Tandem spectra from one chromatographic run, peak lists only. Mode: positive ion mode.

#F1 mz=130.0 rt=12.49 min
[55.9,20]
[56.0,77]
[56.0,20]
[59.9,84]
[84.0,100]
[84.0,50]

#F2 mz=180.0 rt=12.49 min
[77.0,65]
[121.0,100]
[180.0,91]

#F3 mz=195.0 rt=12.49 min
[65.0,47]
[77.0,74]
[80.0,7]
[91.0,14]
[93.0,21]
[95.0,100]
[108.0,8]
[121.0,48]
[167.0,71]
[195.0,31]

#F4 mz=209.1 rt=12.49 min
[65.0,13]
[77.0,18]
[91.0,20]
[132.8,100]
[149.8,10]

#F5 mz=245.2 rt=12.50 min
[55.0,43]
[57.9,44]
[74.9,100]

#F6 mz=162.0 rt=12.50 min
[57.9,12]
[57.9,12]
[73.9,13]
[85.9,43]
[98.9,100]
[99.9,77]
[114.9,33]
[116.0,50]

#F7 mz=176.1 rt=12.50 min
[55.0,100]
[72.9,29]
[91.0,32]

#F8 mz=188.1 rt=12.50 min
[93.0,100]
[129.8,30]
[160.0,34]
[188.0,46]

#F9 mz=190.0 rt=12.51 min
[107.8,100]

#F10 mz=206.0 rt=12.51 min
[93.0,100]

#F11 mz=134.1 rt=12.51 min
[57.9,100]
[64.9,25]
[74.9,67]
[77.0,54]

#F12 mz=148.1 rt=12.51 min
[65.0,27]
[148.0,100]

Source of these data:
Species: Homo sapiens
Mass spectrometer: ABI Sciex 5600 TripleTOF
Study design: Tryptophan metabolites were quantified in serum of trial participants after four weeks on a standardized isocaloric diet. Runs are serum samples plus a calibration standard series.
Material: serum
Time: 4 weeks on diet
Method: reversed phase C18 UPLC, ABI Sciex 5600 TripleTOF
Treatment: standardized isocaloric diet
Sample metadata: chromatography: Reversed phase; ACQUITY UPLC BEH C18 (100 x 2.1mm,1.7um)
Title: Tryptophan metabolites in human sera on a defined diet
